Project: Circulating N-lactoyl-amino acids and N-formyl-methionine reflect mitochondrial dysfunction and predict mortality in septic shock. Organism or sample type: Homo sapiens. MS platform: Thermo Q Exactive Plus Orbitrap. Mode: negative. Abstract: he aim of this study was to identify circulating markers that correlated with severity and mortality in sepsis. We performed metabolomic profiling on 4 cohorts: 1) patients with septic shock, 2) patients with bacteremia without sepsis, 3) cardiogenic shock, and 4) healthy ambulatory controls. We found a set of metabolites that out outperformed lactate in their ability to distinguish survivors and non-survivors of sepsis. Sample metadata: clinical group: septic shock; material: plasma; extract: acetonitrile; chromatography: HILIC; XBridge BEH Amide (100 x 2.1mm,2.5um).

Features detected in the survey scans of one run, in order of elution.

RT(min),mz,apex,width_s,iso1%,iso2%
4.77,782.089,7.9e4,7,-,-
4.77,106.044,5.9e4,5,-,-
4.77,202.049,5.8e4,6,-,-
4.77,135.971,3.8e4,17,-,-
4.77,213.096,3.6e4,6,-,-
4.77,198.001,3.3e4,7,-,-
4.79,365.071,6.1e5,7,11,-
4.79,111.031,3.1e5,9,-,-
4.79,385.088,2.7e5,7,18,-
4.79,262.070,2.6e5,7,-,-
4.79,112.015,2.6e5,9,-,-
4.79,339.056,2.5e5,13,11,-
4.79,122.000,2.2e5,7,-,-
4.79,166.003,1.1e5,7,-,-
4.79,163.040,6.0e4,6,-,-
4.79,305.039,5.5e4,6,-,-
4.79,99.045,4.9e4,6,-,-
4.79,324.073,4.8e4,12,-,-
4.79,984.692,3.3e4,7,-,-
4.79,134.047,3.3e4,11,-,-
4.79,392.106,3.2e4,6,-,-
4.81,592.075,9.0e5,7,19,-
4.81,85.005,5.9e5,54,-,-
4.81,277.074,2.7e5,9,-,-
4.81,239.991,2.6e5,8,-,-
4.81,403.027,2.4e5,7,-,-
4.81,360.130,2.0e5,7,-,-
4.81,797.096,1.9e5,5,-,-
4.81,140.023,1.6e5,9,-,-
4.81,445.012,1.2e5,6,-,-
4.81,541.266,1.0e5,6,-,-
4.81,332.080,9.0e4,9,-,-
4.81,276.077,7.0e4,13,-,-
4.81,467.091,6.4e4,4,-,-
4.81,410.147,5.5e4,5,-,-
4.81,373.044,5.2e4,9,-,-
4.81,281.957,5.0e4,9,-,-
4.81,280.084,4.9e4,15,-,-
4.81,203.056,4.6e4,18,-,-
4.81,183.379,4.3e4,8,-,-
4.81,180.700,4.0e4,8,-,-
4.81,114.028,3.1e4,11,-,-
4.83,264.035,6.9e5,8,6,-
4.83,165.023,1.7e5,7,-,-
4.83,409.035,1.6e5,7,-,-
4.83,469.056,1.5e5,7,-,-
4.83,171.066,1.2e5,5,-,-
4.83,200.986,1.1e5,11,-,-
4.83,286.017,1.0e5,9,-,-
4.83,241.988,1.0e5,8,-,-
4.83,488.160,9.5e4,7,-,-
4.83,346.038,9.0e4,5,-,-
4.83,148.040,7.0e4,24,-,-
4.83,362.096,6.2e4,9,-,-
4.83,299.968,5.5e4,12,-,-
4.83,447.009,4.6e4,6,-,-
4.83,263.018,3.9e4,7,-,-
4.83,368.020,3.8e4,7,-,-
4.83,171.020,3.5e4,18,-,-
4.83,156.998,3.2e4,15,-,-
4.83,198.992,3.2e4,9,-,-
4.85,103.004,8.4e5,14,-,-
4.85,103.040,8.4e5,13,-,-
4.85,134.028,3.1e5,7,-,-
4.85,339.092,3.0e5,7,-,-
4.85,197.082,2.4e5,5,-,-
4.85,156.053,2.0e5,20,-,-
4.85,333.057,1.2e5,6,-,-
4.85,278.981,1.1e5,13,-,-
4.85,345.003,8.5e4,5,-,-
4.85,192.023,3.6e4,6,-,-
4.85,331.082,3.1e4,8,-,-
4.87,74.025,3.1e5,11,-,-
4.87,198.075,2.3e5,6,-,-
4.87,296.135,1.8e5,5,-,-
4.87,117.069,1.5e5,6,-,-
4.87,143.108,8.4e4,46,-,-
4.87,200.969,6.6e4,5,-,-
4.87,187.097,4.7e4,12,-,-
4.89,307.047,5.1e5,7,-,-
4.89,134.895,4.3e5,8,-,-
4.89,187.061,3.7e5,8,-,-
4.89,326.109,3.1e5,14,-,-
4.89,226.083,2.1e5,6,-,-
4.89,189.040,1.7e5,6,-,-
4.89,136.892,1.4e5,7,-,-
4.89,291.109,1.3e5,5,-,-
4.89,150.017,1.2e5,8,-,-
4.89,345.097,1.0e5,5,-,-
4.89,84.046,8.8e4,7,-,-
4.89,523.029,8.5e4,5,-,-
4.89,579.059,7.5e4,9,-,-
4.89,379.069,7.4e4,9,-,-
4.89,135.895,5.0e4,9,-,-
4.89,279.060,4.9e4,6,-,-
4.89,487.981,4.1e4,5,-,-
4.89,343.995,3.7e4,19,-,-
4.89,357.035,3.4e4,7,-,-
4.89,118.005,3.3e4,21,-,-
4.89,134.036,3.1e4,33,-,-
4.91,359.099,8.3e5,6,14,-
4.91,227.961,5.4e5,6,-,-
4.91,499.052,5.4e5,5,-,-
4.91,521.033,5.2e5,6,-,-
4.91,257.078,4.6e5,5,-,-
4.91,418.001,4.3e5,7,-,-
4.91,543.015,3.4e5,5,-,-
4.91,275.032,3.4e5,8,-,-
4.91,129.032,2.8e5,4,-,-
4.91,204.981,2.7e5,5,-,-
4.91,91.030,2.5e5,42,-,-
4.91,646.048,2.0e5,5,-,-
4.91,564.997,1.4e5,7,-,-
4.91,396.019,1.3e5,6,-,-
4.91,377.097,1.3e5,5,-,-
4.91,285.095,1.2e5,8,-,-
4.91,668.030,1.0e5,5,-,-
4.91,369.121,8.5e4,9,-,-
4.91,422.029,8.1e4,5,-,-
4.91,690.012,6.2e4,5,-,-
4.91,223.933,6.0e4,5,-,-
4.91,396.120,5.7e4,14,-,-
4.91,558.989,5.3e4,5,-,-
4.91,365.090,5.0e4,11,-,-
4.91,545.012,4.3e4,5,-,-
4.93,88.041,3.2e5,6,-,-
4.93,338.110,3.1e5,7,14,-
4.93,286.978,3.0e5,7,-,-
4.93,185.057,2.3e5,6,-,-
4.93,397.116,1.8e5,18,21,-
4.93,164.000,1.7e5,8,-,-
4.93,174.077,1.5e5,7,-,-
4.93,179.108,1.0e5,5,-,-
4.93,175.018,6.0e4,5,-,-
4.93,333.099,5.4e4,5,-,-
4.93,143.916,5.2e4,17,-,-
4.93,310.997,5.0e4,5,-,-
4.93,433.975,4.6e4,5,-,-
4.93,99.926,3.7e4,14,-,-
4.93,125.013,3.5e4,5,-,-
4.95,101.061,9.3e5,9,-,-
4.95,334.082,3.0e5,9,-,-
4.95,399.130,2.6e5,5,-,-
4.95,334.095,2.0e5,8,-,-
4.95,223.098,1.5e5,6,-,-
4.95,353.007,1.3e5,8,-,-
4.95,98.949,1.1e5,13,-,-
4.95,194.906,8.5e4,14,-,-
4.95,199.038,5.9e4,5,-,-
4.95,297.973,5.8e4,7,-,-
4.95,246.003,5.2e4,5,-,-
4.97,293.069,5.3e5,6,-,-
4.97,181.966,2.1e5,6,-,-
4.97,112.040,1.6e5,6,-,-
4.97,208.985,1.4e5,5,-,-
4.97,292.072,1.3e5,5,-,-
4.97,192.029,9.4e4,6,-,-
4.97,117.929,7.6e4,15,-,-
4.97,183.963,6.1e4,9,-,-
4.97,159.030,4.4e4,12,-,-
4.97,151.051,3.2e4,8,-,-
4.99,102.056,3.6e5,6,-,-
4.99,116.972,1.5e5,5,-,-
4.99,247.040,1.4e5,6,-,-
4.99,158.989,6.1e4,17,-,-
4.99,147.947,4.0e4,18,-,-
5.01,206.010,8.2e5,9,-,-
5.01,261.029,6.8e5,6,-,-
5.01,245.043,4.7e5,6,-,-
5.01,84.951,3.2e5,14,-,-
5.01,128.072,3.2e5,7,-,-
5.01,288.014,2.3e5,7,-,-
5.01,349.125,2.3e5,13,-,-
5.01,210.038,1.9e5,12,-,-
5.01,193.018,1.6e5,13,-,-
5.01,225.077,1.6e5,6,-,-
5.01,213.113,1.4e5,6,-,-
5.01,124.053,1.3e5,9,-,-
5.01,132.868,1.0e5,12,-,-
5.02,360.097,7.4e5,8,-,-
5.02,160.062,7.2e5,6,-,-
5.02,248.072,5.9e5,17,-,-
5.02,291.103,5.1e5,8,-,-
5.02,142.051,5.1e5,6,-,-
5.02,215.042,3.5e5,8,-,-
5.02,264.035,3.1e5,12,-,-
5.02,278.062,2.9e5,5,-,-
5.02,202.072,2.9e5,5,-,-
5.02,305.023,2.9e5,8,-,-
5.02,340.125,1.6e5,8,-,-
5.02,108.030,1.2e5,5,-,-
5.02,264.088,1.1e5,6,-,-
5.02,360.066,9.6e4,5,-,-
5.04,223.020,6.7e5,10,-,-
5.04,125.007,6.7e5,8,-,-
5.04,203.104,5.6e5,5,-,-
5.04,299.136,4.6e5,6,-,-
5.04,125.004,4.0e5,7,-,-
5.04,326.146,3.9e5,8,-,-
5.04,192.034,3.7e5,15,-,-
